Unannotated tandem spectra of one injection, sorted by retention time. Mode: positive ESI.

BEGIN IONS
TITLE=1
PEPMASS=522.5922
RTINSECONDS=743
138.092 9
176.986 9
188.022 9
243.941 10
319.281 7
373.177 9
386.145 9
392.762 8
393.200 8
419.340 10
425.397 10
437.185 8
448.113 8
452.281 11
463.335 9
499.223 10
520.368 8
522.595 100
END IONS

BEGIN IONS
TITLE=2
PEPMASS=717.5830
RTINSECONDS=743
124.998 11
135.001 6
184.072 100
278.262 6
301.209 8
302.204 7
329.172 6
383.264 6
388.228 8
416.983 7
463.267 7
487.174 6
547.448 6
575.537 7
649.420 7
705.461 6
714.481 6
717.583 33
END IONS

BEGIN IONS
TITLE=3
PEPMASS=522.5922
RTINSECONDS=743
135.000 7
142.061 5
192.974 6
201.965 5
226.944 6
270.318 6
282.959 5
283.174 6
354.843 6
381.341 5
396.736 7
437.351 5
461.324 6
479.282 5
487.772 6
504.332 5
520.594 7
522.595 100
END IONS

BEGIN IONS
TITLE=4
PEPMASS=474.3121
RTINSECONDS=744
135.001 8
200.953 7
217.193 6
226.950 6
269.230 7
270.977 8
294.976 6
347.800 6
393.883 6
430.887 6
430.915 6
431.168 7
432.276 8
435.115 8
455.346 7
471.348 6
472.345 8
474.315 100
END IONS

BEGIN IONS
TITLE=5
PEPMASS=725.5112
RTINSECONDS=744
97.032 32
111.115 27
118.971 21
127.037 23
164.008 22
184.069 20
185.081 21
211.115 22
231.055 22
395.057 19
408.927 23
409.301 21
469.274 36
497.303 21
498.298 21
589.570 22
723.497 28
725.516 100
END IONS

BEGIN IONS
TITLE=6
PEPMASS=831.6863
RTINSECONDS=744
110.060 12
127.040 11
150.131 14
166.038 16
184.072 100
221.182 11
286.062 21
354.884 12
631.610 14
650.570 13
652.606 12
689.650 11
720.815 12
759.789 11
776.608 16
827.546 19
828.545 11
831.678 30
END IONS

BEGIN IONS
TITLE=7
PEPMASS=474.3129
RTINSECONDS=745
135.011 13
149.057 12
173.074 11
184.072 15
191.041 10
200.954 13
206.141 13
250.176 12
277.078 13
284.045 12
294.228 11
301.216 16
350.217 10
369.094 13
465.162 14
471.299 12
472.462 10
474.315 100
END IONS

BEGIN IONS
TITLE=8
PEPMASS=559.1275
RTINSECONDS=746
128.950 10
135.003 13
173.071 13
184.880 15
226.956 21
240.858 13
244.984 17
256.269 11
270.975 11
306.945 13
322.179 10
359.235 11
386.348 13
433.746 19
468.990 10
472.795 13
557.299 13
559.130 100
END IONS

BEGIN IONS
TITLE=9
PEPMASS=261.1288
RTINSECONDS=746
141.933 4
187.924 4
203.141 4
215.147 4
222.181 6
259.116 6
259.283 5
261.130 100
END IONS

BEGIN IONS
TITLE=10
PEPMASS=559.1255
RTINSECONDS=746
155.102 14
171.136 12
173.077 20
248.156 12
264.276 12
270.972 14
284.297 11
304.979 14
309.160 15
384.317 16
385.785 11
413.289 12
424.827 14
432.764 17
445.299 13
491.247 12
512.360 12
559.133 100
END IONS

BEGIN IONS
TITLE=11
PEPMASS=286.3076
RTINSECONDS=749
115.965 8
132.981 10
135.080 9
147.115 8
172.127 8
172.164 12
176.148 8
185.108 9
189.129 8
217.108 7
225.166 7
227.109 8
268.304 9
270.227 14
271.242 7
274.151 9
284.294 48
286.310 100
END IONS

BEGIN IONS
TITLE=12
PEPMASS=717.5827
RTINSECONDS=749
124.995 11
129.994 10
135.006 9
141.166 10
173.076 8
184.075 100
197.013 9
301.147 8
329.248 8
359.047 10
431.333 8
448.345 8
532.194 8
538.396 9
575.517 8
629.771 9
715.569 8
717.591 29
END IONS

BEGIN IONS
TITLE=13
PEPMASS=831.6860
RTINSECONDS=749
67.056 20
127.036 11
135.005 21
142.025 11
184.045 11
184.072 100
185.077 11
190.094 11
268.059 10
285.247 11
346.173 12
444.934 11
480.900 10
650.574 14
652.592 11
776.592 11
828.548 16
831.692 13
END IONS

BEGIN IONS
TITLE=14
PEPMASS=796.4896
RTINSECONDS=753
98.056 16
109.041 16
124.996 15
127.038 38
152.072 46
158.960 17
166.025 27
184.033 38
184.078 17
232.038 17
250.047 22
268.060 62
286.064 27
784.482 16
793.564 25
794.482 17
794.568 46
796.494 100
END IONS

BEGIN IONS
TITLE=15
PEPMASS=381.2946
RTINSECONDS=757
109.104 6
130.999 5
135.001 6
135.115 6
158.966 9
158.996 7
167.022 10
184.072 5
213.036 5
240.979 7
264.270 5
277.251 6
295.193 7
337.163 6
341.210 6
371.312 8
379.111 6
381.296 100
END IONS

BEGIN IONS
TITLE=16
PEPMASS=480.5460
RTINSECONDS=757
207.077 11
214.249 5
242.285 7
256.298 5
301.676 9
321.248 5
334.964 6
354.952 5
363.279 6
408.308 9
418.228 6
433.784 9
450.400 7
461.273 7
476.755 5
477.328 8
478.323 7
480.549 100
END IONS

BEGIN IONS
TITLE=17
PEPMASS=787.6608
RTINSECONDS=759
95.084 10
120.964 10
125.001 11
152.007 10
184.072 100
185.076 15
200.947 14
233.172 11
263.233 9
270.971 11
286.068 17
315.206 9
447.921 11
719.872 10
784.586 15
785.495 12
785.537 13
785.589 17
END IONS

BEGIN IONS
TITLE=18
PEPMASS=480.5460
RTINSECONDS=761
193.121 8
201.146 7
216.923 12
225.878 6
228.265 8
243.212 6
243.277 5
270.974 6
272.868 5
285.335 7
298.931 5
340.226 5
353.282 6
474.034 5
478.353 6
478.403 5
478.573 6
480.548 100
END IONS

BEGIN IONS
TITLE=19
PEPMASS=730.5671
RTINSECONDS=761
95.082 10
132.986 8
148.956 8
150.121 8
166.067 10
184.073 100
243.945 8
268.148 12
298.875 9
441.988 11
509.917 10
589.555 41
590.554 13
591.572 25
592.573 19
593.580 8
726.536 9
730.575 15
END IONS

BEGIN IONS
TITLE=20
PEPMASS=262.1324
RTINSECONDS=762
134.999 21
222.181 26
260.142 28
262.133 100
END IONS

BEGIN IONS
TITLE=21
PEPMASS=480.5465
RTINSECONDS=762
191.039 5
228.280 7
260.932 7
270.312 6
313.272 5
337.859 8
341.170 6
344.922 5
368.388 6
401.201 7
415.883 5
417.439 8
437.377 5
445.825 8
461.368 6
462.334 6
464.378 9
480.547 100
END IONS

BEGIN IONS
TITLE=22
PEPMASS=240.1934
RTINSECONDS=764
95.082 10
109.100 20
131.003 13
152.105 10
153.057 12
156.137 9
175.156 6
181.157 5
223.119 9
240.195 100
END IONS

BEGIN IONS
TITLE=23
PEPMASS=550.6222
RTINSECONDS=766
150.128 11
200.951 14
232.879 13
280.907 12
292.860 11
298.341 12
313.106 13
325.219 12
359.246 16
387.366 11
419.327 14
435.879 12
443.323 15
492.299 12
547.358 14
548.123 13
548.472 11
550.622 100
END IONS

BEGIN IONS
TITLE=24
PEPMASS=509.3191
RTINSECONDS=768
173.090 38
184.889 44
220.931 33
270.974 43
284.294 40
302.149 44
375.943 32
445.169 33
463.944 41
465.368 30
467.320 57
473.311 34
474.801 52
479.239 33
506.419 44
507.367 43
507.421 44
509.318 100
END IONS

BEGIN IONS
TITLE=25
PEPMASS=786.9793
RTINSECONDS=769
150.125 18
184.072 100
200.940 14
220.033 15
236.976 13
244.983 15
286.084 13
355.207 13
596.792 16
603.542 21
718.734 14
726.519 13
736.816 14
752.487 32
752.990 26
753.494 21
784.506 37
784.574 20
END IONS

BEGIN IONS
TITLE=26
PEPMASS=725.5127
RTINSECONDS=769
109.096 5
147.988 5
200.955 5
203.050 6
226.949 8
259.071 5
285.211 5
286.244 5
374.182 4
437.144 5
447.298 6
469.273 19
470.324 5
497.314 10
542.485 6
588.537 4
592.982 5
725.519 100
END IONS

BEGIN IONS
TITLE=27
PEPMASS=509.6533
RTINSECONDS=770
135.004 49
226.953 100
250.249 42
261.962 41
365.289 65
401.301 32
438.897 51
448.329 45
449.349 40
462.305 46
465.270 48
466.267 49
467.376 35
470.410 42
506.400 34
506.575 35
507.272 42
509.655 58
END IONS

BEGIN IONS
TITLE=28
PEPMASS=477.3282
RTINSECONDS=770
139.988 28
179.143 24
187.905 28
189.940 18
256.305 20
270.978 30
273.868 24
299.978 18
351.201 22
354.926 22
419.414 18
420.825 18
434.302 18
448.354 24
456.286 23
461.334 21
474.359 32
475.326 100
END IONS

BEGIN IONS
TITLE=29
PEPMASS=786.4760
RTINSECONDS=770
184.074 100
198.118 8
200.952 7
270.987 8
317.226 7
472.234 8
507.448 7
539.289 7
562.844 8
602.520 8
725.508 9
737.406 7
752.494 14
753.008 7
757.538 7
782.569 11
784.501 19
784.589 10
END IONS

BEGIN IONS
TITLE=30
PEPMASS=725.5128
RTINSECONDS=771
123.119 4
127.035 6
146.978 4
153.128 4
157.052 4
164.005 4
254.898 4
313.289 4
403.900 4
447.298 5
469.274 29
497.303 11
498.298 6
522.164 4
542.490 6
542.602 4
543.498 4
725.518 100
END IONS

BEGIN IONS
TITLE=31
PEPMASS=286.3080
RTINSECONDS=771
107.084 11
133.066 9
153.121 11
206.860 5
213.138 10
217.117 7
220.934 9
233.095 7
246.138 10
272.158 11
281.889 10
284.292 8
284.327 8
286.312 100
END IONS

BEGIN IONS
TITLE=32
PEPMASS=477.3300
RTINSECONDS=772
135.005 15
149.056 14
187.011 12
257.110 12
270.978 15
352.048 15
359.028 11
394.971 11
422.361 10
436.291 16
437.289 11
459.313 12
461.303 16
474.305 11
474.806 15
474.875 11
475.322 62
477.329 100
END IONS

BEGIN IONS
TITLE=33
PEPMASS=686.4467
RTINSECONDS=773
123.121 4
133.087 5
135.004 5
150.131 5
151.130 4
158.081 5
158.965 5
215.171 5
217.105 4
270.975 8
389.190 5
390.270 4
574.961 7
617.797 4
657.173 4
659.078 5
684.158 4
686.449 100
END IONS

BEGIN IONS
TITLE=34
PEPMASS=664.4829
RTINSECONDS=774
95.084 17
109.104 23
111.113 20
199.122 18
211.239 21
233.114 19
250.006 17
254.253 22
269.273 19
312.938 21
466.550 20
522.460 21
523.471 100
524.281 18
524.471 56
529.924 17
579.461 18
662.449 22
END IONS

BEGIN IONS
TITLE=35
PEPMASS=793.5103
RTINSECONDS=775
120.973 19
138.055 27
167.978 19
184.074 49
285.252 19
286.073 26
304.937 18
341.306 24
469.276 36
470.280 24
542.485 32
725.521 100
726.516 52
726.560 31
727.518 28
727.557 20
790.631 20
791.638 19
END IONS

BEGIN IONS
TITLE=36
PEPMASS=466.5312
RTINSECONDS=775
124.938 9
160.076 9
167.107 11
188.036 10
206.056 11
226.956 11
242.283 12
243.949 10
270.316 10
305.156 10
404.336 11
427.358 12
432.806 15
435.298 14
449.817 9
463.349 9
464.232 11
466.534 100
END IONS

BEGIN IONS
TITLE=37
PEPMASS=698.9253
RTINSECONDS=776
125.001 8
158.960 7
184.073 100
226.951 6
285.298 8
289.001 8
329.208 8
478.856 8
561.524 9
577.556 7
615.850 6
664.435 85
664.937 71
665.442 22
665.937 17
675.457 6
683.768 6
697.403 8
END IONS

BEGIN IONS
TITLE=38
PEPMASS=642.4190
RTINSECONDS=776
177.119 61
195.149 100
217.936 63
234.947 75
277.219 74
283.195 67
306.902 65
311.293 68
312.290 67
313.206 61
345.194 81
441.250 68
442.259 62
447.902 63
460.311 74
546.856 62
600.405 62
639.543 65
END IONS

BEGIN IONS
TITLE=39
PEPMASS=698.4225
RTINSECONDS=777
184.073 62
200.961 16
216.897 16
226.949 15
293.288 20
325.293 15
381.154 14
420.889 15
422.049 14
642.436 15
643.460 22
660.683 16
663.366 19
664.449 100
664.859 16
664.954 48
665.450 18
665.942 15
END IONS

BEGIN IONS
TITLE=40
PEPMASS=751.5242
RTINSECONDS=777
120.968 54
158.965 56
167.988 47
184.079 100
192.922 47
218.983 60
222.021 51
245.225 53
270.976 48
315.007 63
339.288 53
469.278 51
495.310 62
570.516 48
664.934 56
666.363 49
686.959 53
749.564 75
END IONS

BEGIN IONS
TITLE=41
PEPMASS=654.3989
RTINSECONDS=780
158.968 12
196.201 11
244.978 14
270.984 9
271.230 10
315.008 9
475.947 11
546.267 9
620.180 10
620.409 100
620.834 11
620.915 61
621.413 30
621.929 11
622.412 10
633.644 16
634.310 10
635.644 9
END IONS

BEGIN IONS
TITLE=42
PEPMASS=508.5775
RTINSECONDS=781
176.907 22
177.116 16
200.954 11
216.929 13
255.292 11
270.316 13
270.980 12
304.969 12
328.263 14
336.908 14
416.996 13
439.277 15
449.341 12
468.353 16
506.328 14
506.547 15
506.559 13
508.579 100
END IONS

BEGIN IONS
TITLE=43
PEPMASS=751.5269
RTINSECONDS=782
125.130 7
139.111 8
150.128 9
180.175 7
184.073 7
264.040 7
270.973 9
285.237 8
445.261 7
460.897 7
469.277 9
470.274 8
495.297 7
497.305 9
523.325 7
571.519 7
572.673 7
751.531 100
END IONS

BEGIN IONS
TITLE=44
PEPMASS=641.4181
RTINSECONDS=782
135.004 13
173.076 13
211.213 13
244.978 13
255.221 12
257.220 13
285.237 16
327.232 14
327.268 13
385.179 14
441.249 14
554.872 13
576.451 12
576.884 24
598.436 14
618.396 14
621.463 13
641.422 100
END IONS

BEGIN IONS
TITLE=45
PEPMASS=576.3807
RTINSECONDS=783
135.002 1
150.123 1
219.042 1
221.138 1
226.180 1
239.089 1
411.354 1
439.224 2
443.277 1
456.417 2
509.233 1
518.405 1
537.306 3
573.477 1
573.901 1
574.295 1
574.383 1
576.383 100
END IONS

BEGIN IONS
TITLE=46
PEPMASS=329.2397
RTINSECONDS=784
109.095 6
131.106 7
136.081 7
152.147 6
160.969 7
250.261 6
257.079 8
261.125 8
268.284 8
286.280 8
286.305 12
287.282 8
287.316 8
305.138 5
312.152 10
327.216 5
327.343 6
329.241 100
END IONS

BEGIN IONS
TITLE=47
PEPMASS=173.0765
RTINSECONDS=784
133.073 8
135.106 10
146.084 6
173.078 100
END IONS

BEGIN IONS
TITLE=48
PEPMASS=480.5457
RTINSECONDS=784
135.013 3
173.079 6
175.082 5
197.119 3
200.948 3
228.277 3
229.231 4
242.285 4
257.149 3
329.229 4
345.166 3
399.365 3
414.253 4
437.335 3
477.331 11
478.237 4
478.336 12
480.549 100
END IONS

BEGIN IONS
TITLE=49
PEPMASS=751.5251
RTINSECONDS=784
123.123 8
145.053 10
185.986 8
187.073 8
226.174 9
307.270 8
315.152 8
323.144 8
367.303 8
469.299 8
473.310 10
495.291 10
497.305 10
627.525 12
709.371 10
748.637 8
749.576 8
751.530 100
END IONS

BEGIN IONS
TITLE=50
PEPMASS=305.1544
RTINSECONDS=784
112.074 9
150.128 9
168.990 12
216.908 9
218.882 6
287.234 12
305.156 100
END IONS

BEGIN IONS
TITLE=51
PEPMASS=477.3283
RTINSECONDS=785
107.961 10
117.052 10
135.004 10
155.018 12
163.112 11
173.074 10
242.278 12
270.969 17
284.334 11
323.194 11
387.237 11
429.306 11
436.141 11
461.350 11
474.419 11
475.322 89
475.394 11
477.332 100
END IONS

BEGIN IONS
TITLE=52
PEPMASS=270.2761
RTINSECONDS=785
47.967 6
126.124 4
129.069 4
135.001 6
158.963 3
192.000 6
200.199 3
226.147 4
230.151 6
252.267 4
270.278 100
END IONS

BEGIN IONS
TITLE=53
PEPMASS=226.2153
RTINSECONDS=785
90.982 11
112.933 8
142.120 15
142.158 14
142.933 9
143.071 13
158.960 12
161.963 9
181.074 13
182.961 10
183.096 10
184.205 12
185.105 12
211.099 12
212.108 16
212.142 13
226.216 100
END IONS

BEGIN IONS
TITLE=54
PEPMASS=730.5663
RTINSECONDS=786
112.120 17
135.000 18
184.074 59
226.950 28
289.251 19
308.293 16
326.271 17
370.916 17
588.538 18
589.555 100
590.560 25
591.573 44
726.554 18
727.542 45
728.489 43
728.568 28
728.999 29
730.572 25
END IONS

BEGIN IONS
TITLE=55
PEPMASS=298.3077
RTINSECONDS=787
126.089 8
128.954 11
160.969 8
161.017 8
184.116 8
184.886 10
235.902 7
239.169 7
254.898 7
255.146 7
282.140 9
296.150 5
296.297 7
298.311 100
END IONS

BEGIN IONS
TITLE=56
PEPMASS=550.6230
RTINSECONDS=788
109.102 9
243.942 8
297.332 8
298.357 12
324.961 8
345.906 11
370.921 11
376.329 9
400.990 9
462.287 9
479.867 8
480.345 10
495.291 9
501.360 8
510.834 10
548.602 8
548.893 10
550.626 100
END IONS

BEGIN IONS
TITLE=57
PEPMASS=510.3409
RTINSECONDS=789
107.966 2
135.004 5
151.135 2
177.111 2
200.946 2
201.191 2
203.062 3
256.808 3
415.267 3
442.909 3
449.315 2
450.311 2
455.428 2
469.288 3
502.792 3
508.175 4
508.577 34
510.345 100
END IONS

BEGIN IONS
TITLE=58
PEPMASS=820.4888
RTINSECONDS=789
184.072 52
246.996 45
257.208 11
261.965 11
265.007 46
535.430 37
537.455 11
697.481 14
751.536 44
752.526 11
753.543 11
777.441 34
778.450 15
779.423 11
779.479 11
817.683 17
818.690 22
820.494 100
END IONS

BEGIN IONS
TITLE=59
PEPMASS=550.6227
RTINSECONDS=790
97.099 11
151.135 9
156.180 9
191.179 11
243.939 12
262.030 10
298.338 18
302.032 8
326.898 11
329.241 10
366.297 10
411.382 9
430.441 8
480.770 9
509.314 8
510.353 9
519.471 9
550.629 100
END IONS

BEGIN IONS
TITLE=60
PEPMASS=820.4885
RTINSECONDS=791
162.971 9
173.078 10
184.073 43
247.000 33
265.009 40
283.020 12
308.054 19
521.222 11
535.428 45
536.429 18
639.581 9
751.532 30
752.538 11
777.448 42
778.465 18
780.457 10
818.645 13
820.497 100
END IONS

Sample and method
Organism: Actinomyces meyeri
Acquired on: maXis
Preparation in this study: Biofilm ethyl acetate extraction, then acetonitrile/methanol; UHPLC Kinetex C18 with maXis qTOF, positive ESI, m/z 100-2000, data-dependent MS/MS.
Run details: material: biofilm extract
Title: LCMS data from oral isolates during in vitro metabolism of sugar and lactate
